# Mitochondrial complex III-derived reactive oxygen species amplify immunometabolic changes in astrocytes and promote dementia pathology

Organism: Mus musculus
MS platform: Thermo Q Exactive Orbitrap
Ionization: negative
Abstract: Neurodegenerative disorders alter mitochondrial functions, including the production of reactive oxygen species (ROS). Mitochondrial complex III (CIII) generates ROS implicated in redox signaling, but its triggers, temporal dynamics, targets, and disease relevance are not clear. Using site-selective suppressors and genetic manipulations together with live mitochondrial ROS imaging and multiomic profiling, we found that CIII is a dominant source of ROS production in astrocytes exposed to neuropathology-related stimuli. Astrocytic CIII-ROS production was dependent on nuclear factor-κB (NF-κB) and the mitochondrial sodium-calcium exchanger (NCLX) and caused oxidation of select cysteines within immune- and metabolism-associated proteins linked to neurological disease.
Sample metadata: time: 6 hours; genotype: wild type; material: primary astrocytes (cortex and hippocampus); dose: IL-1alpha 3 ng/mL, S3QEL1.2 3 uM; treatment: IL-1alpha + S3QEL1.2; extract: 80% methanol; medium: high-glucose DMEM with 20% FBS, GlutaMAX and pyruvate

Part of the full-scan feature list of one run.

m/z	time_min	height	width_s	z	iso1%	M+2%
254.913	15.40	6.4e5	41	-	-	-
174.947	15.44	1.1e6	48	-	-	-
145.098	15.68	8.5e6	9	-	-	-
179.014	15.72	6.1e5	39	-	-	-
579.027	15.74	1.6e6	15	1	19	5
306.076	15.74	4.8e5	106	-	-	-
145.098	15.78	1.1e7	15	1	0	-
146.101	15.78	7.5e5	20	1	3	-
265.057	15.78	5.0e5	24	1	8	-
96.970	15.93	3.1e6	10	-	-	-
208.934	16.02	6.0e5	62	-	-	-
96.970	16.04	2.9e6	4	-	-	-
141.017	16.08	1.8e6	29	-	-	-
96.970	16.15	2.9e6	14	-	-	-
293.063	16.25	4.2e5	31	1	8	-
271.081	16.27	5.9e5	28	1	7	-
173.104	16.31	9.0e6	24	1	7	-
96.970	16.31	2.6e6	11	-	-	-
131.082	16.31	7.2e5	24	-	-	-
255.107	16.31	6.0e5	29	1	10	-
155.002	16.36	1.1e6	9	-	-	-
172.958	16.38	5.5e5	113	-	-	-
155.002	16.42	1.1e6	6	-	-	-
124.040	16.66	1.2e6	127	-	-	-
155.002	16.70	1.1e6	7	-	-	-
134.895	16.70	4.0e5	95	-	-	-
155.002	16.79	1.1e6	12	-	-	-
302.052	16.83	2.2e6	17	1	12	2
320.062	16.85	7.1e6	17	1	13	2
116.929	16.98	2.0e6	91	-	-	-
155.002	16.98	1.1e6	9	-	-	-
141.017	17.05	2.2e6	48	-	-	-
196.895	17.12	3.9e5	63	-	-	-
155.002	17.14	1.0e6	7	-	-	-
194.906	17.16	3.1e6	86	-	-	-
141.017	17.16	2.2e6	7	-	-	-
195.906	17.16	5.1e5	84	-	-	-
272.883	17.16	5.0e5	58	-	-	-
178.973	17.18	7.1e5	175	-	-	-
96.970	17.29	2.2e6	19	-	-	-
122.025	17.29	4.5e5	20	-	-	-
141.017	17.38	2.3e6	15	-	-	-
155.002	17.38	1.0e6	15	-	-	-
89.024	17.49	1.3e6	68	-	-	-
141.017	17.52	2.4e6	7	1	4	-
155.002	17.52	1.0e6	7	-	-	-
221.025	17.54	8.6e5	196	-	-	-
179.014	17.54	8.4e5	101	-	-	-
